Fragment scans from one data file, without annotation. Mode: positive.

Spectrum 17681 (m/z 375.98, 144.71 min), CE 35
246.97 <53>
301.89 <23>
302.92 <30>
304.02 <32>
316.02 <44>
331.06 <28>
331.88 <100>
332.96 <45>
334.82 <35>
349.91 <44>
352.50 <64>
357.80 <93>
363.95 <26>
375.86 <93>

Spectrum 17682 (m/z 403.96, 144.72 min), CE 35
330.96 <32>
344.13 <29>
359.17 <25>
359.93 <45>
360.84 <23>
362.76 <43>
377.17 <24>
378.77 <27>
380.67 <49>
383.71 <21>
385.19 <39>
386.06 <100>
394.63 <35>
403.92 <98>

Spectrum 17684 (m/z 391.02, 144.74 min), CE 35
262.09 <17>
317.00 <19>
318.05 <23>
318.84 <15>
329.56 <16>
331.08 <25>
333.46 <15>
346.31 <27>
346.97 <42>
348.02 <28>
349.93 <26>
367.67 <42>
373.13 <39>
390.76 <100>

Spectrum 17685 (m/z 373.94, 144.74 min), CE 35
301.05 <6>
301.85 <7>
302.97 <7>
317.61 <8>
329.97 <30>
330.91 <10>
332.72 <19>
347.85 <9>
350.94 <25>
355.02 <17>
356.06 <29>
357.07 <100>
358.21 <7>
373.98 <31>

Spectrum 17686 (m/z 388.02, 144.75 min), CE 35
271.01 <22>
315.93 <20>
317.03 <18>
328.05 <17>
328.98 <18>
343.82 <40>
344.94 <38>
346.17 <27>
346.90 <31>
361.77 <23>
364.47 <48>
369.80 <69>
378.58 <41>
387.78 <100>

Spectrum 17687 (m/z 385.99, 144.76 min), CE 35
326.34 <17>
329.27 <22>
341.13 <10>
341.99 <30>
343.02 <11>
344.02 <12>
344.84 <27>
359.80 <13>
360.85 <17>
361.76 <12>
362.86 <15>
367.81 <39>
380.78 <13>
385.70 <100>

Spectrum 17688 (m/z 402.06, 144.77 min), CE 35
310.03 <13>
311.61 <13>
328.03 <13>
341.65 <21>
342.86 <20>
343.91 <16>
346.04 <14>
357.90 <31>
360.73 <34>
376.82 <16>
378.76 <46>
383.80 <59>
392.82 <14>
401.69 <100>

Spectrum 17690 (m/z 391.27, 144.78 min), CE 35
148.91 <100>
166.93 <25>
279.03 <30>
316.72 <31>
317.88 <31>
318.97 <30>
331.91 <31>
346.87 <83>
347.80 <30>
349.96 <65>
362.68 <35>
364.78 <26>
367.77 <84>
372.90 <91>

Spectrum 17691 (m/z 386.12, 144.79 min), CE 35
310.05 <11>
314.13 <13>
323.73 <8>
327.03 <14>
329.09 <18>
341.94 <28>
343.09 <14>
344.95 <16>
359.86 <11>
362.76 <25>
367.49 <16>
368.12 <32>
378.27 <9>
385.82 <100>

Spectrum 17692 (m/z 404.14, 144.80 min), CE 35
316.08 <19>
330.02 <32>
332.00 <25>
344.14 <20>
345.18 <20>
359.32 <25>
359.97 <54>
361.03 <27>
362.87 <36>
377.87 <35>
378.89 <25>
380.53 <53>
385.90 <100>
394.74 <20>

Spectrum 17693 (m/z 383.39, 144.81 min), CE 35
292.99 <37>
295.97 <28>
309.20 <29>
312.99 <28>
327.02 <35>
338.79 <100>
339.97 <44>
342.11 <98>
356.74 <42>
357.93 <40>
359.12 <30>
359.86 <58>
365.00 <75>
373.78 <37>

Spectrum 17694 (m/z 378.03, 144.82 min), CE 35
265.66 <32>
305.70 <29>
321.95 <64>
332.63 <45>
333.89 <88>
334.81 <27>
336.95 <36>
349.79 <31>
351.87 <29>
352.77 <20>
353.97 <20>
359.69 <61>
365.71 <29>
377.76 <100>

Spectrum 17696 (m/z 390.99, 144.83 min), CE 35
317.23 <14>
318.11 <25>
318.90 <17>
330.01 <32>
331.07 <23>
346.05 <29>
346.89 <31>
348.00 <38>
349.85 <34>
364.83 <23>
367.74 <29>
373.09 <55>
378.96 <22>
390.69 <100>

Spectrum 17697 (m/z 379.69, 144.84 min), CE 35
266.64 <20>
306.95 <17>
307.72 <23>
319.14 <14>
322.98 <100>
334.96 <39>
335.95 <30>
336.94 <17>
338.03 <29>
351.71 <17>
355.70 <23>
361.11 <35>
362.10 <19>
379.86 <32>

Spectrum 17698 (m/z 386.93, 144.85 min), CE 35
311.17 <23>
322.01 <19>
329.00 <22>
329.96 <21>
342.93 <51>
343.97 <24>
344.97 <21>
345.84 <20>
360.87 <27>
361.81 <19>
363.70 <33>
368.91 <54>
377.63 <26>
386.96 <100>

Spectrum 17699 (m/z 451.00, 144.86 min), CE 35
363.30 <27>
377.98 <29>
406.35 <36>
407.12 <72>
407.95 <31>
409.89 <48>
423.99 <25>
424.76 <41>
427.57 <38>
430.50 <31>
432.85 <42>
433.94 <29>
441.77 <35>
450.75 <100>

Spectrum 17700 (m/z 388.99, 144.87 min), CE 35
315.00 <20>
316.85 <23>
329.10 <19>
344.19 <22>
344.86 <49>
346.05 <76>
347.34 <31>
347.98 <32>
362.77 <19>
363.75 <32>
365.62 <55>
370.12 <25>
371.02 <82>
388.90 <100>

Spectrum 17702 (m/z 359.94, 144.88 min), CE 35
271.08 <26>
288.02 <32>
288.93 <23>
289.92 <21>
314.94 <22>
315.92 <76>
317.03 <39>
318.89 <24>
333.95 <24>
336.20 <26>
336.92 <31>
341.39 <52>
342.08 <26>
359.64 <100>

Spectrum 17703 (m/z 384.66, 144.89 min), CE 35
310.02 <37>
311.04 <29>
324.94 <31>
326.85 <31>
339.78 <59>
340.94 <61>
342.89 <33>
358.06 <31>
360.12 <24>
360.91 <32>
366.12 <100>
367.09 <45>
374.74 <28>
384.84 <76>

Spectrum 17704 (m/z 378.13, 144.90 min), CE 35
265.81 <17>
303.84 <19>
317.94 <18>
322.08 <100>
332.89 <28>
333.90 <80>
334.95 <38>
336.93 <22>
351.85 <21>
353.01 <19>
354.40 <18>
360.02 <27>
368.55 <22>
377.86 <80>

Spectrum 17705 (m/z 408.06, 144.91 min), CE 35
317.81 <100>
318.80 <53>
334.02 <19>
334.97 <19>
335.85 <29>
336.93 <15>
363.80 <31>
364.83 <27>
366.07 <13>
379.89 <16>
382.05 <14>
384.78 <23>
389.97 <43>
407.81 <74>

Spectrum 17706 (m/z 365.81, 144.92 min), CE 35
245.13 <18>
249.94 <14>
275.88 <18>
291.89 <18>
295.41 <18>
306.00 <19>
320.97 <24>
321.92 <53>
324.15 <29>
339.94 <31>
341.87 <17>
347.18 <34>
348.06 <25>
365.43 <100>

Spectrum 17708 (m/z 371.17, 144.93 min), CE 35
299.08 <3>
300.74 <3>
310.96 <4>
326.92 <13>
328.08 <5>
329.11 <5>
329.94 <7>
344.93 <5>
347.89 <9>
353.03 <14>
355.09 <100>
362.02 <5>
370.78 <39>

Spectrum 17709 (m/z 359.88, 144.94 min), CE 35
270.97 <22>
285.08 <21>
288.07 <24>
289.00 <34>
300.31 <28>
315.95 <54>
316.92 <26>
318.04 <28>
318.87 <22>
333.92 <32>
336.92 <45>
341.32 <59>
342.07 <27>
359.77 <100>

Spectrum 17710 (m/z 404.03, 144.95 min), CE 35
330.91 <27>
331.89 <28>
359.68 <63>
360.82 <47>
362.28 <23>
362.96 <43>
376.91 <23>
377.63 <20>
378.59 <24>
380.74 <72>
385.30 <20>
385.94 <71>
394.71 <20>
403.89 <100>

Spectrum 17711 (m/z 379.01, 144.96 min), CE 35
266.77 <28>
288.88 <20>
306.89 <17>
319.01 <16>
322.18 <38>
322.97 <91>
334.10 <21>
334.79 <64>
335.86 <32>
336.72 <16>
352.73 <24>
355.80 <18>
360.99 <35>
378.74 <100>

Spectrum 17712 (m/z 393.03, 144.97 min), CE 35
148.90 <73>
149.88 <42>
279.17 <25>
280.08 <26>
302.93 <33>
335.93 <26>
337.03 <26>
348.35 <28>
349.03 <34>
349.95 <29>
365.82 <26>
374.82 <54>
383.42 <24>
392.71 <100>

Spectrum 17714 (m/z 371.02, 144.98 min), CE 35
300.12 <15>
310.10 <14>
326.70 <44>
327.73 <15>
328.92 <16>
329.92 <20>
344.80 <21>
347.15 <18>
347.87 <31>
352.20 <17>
352.85 <43>
355.03 <100>
361.62 <11>
370.77 <90>

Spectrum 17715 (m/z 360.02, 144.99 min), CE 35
285.25 <20>
285.95 <18>
287.94 <24>
288.91 <29>
303.93 <18>
316.04 <61>
316.92 <37>
318.15 <19>
318.96 <25>
333.79 <37>
336.13 <22>
336.84 <38>
341.84 <41>
359.71 <100>

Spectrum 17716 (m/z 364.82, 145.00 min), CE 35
246.76 <36>
290.96 <25>
294.99 <22>
306.12 <45>
319.91 <52>
320.98 <100>
321.93 <37>
323.12 <26>
336.92 <22>
338.82 <43>
340.92 <31>
346.10 <91>
347.08 <62>
365.04 <23>
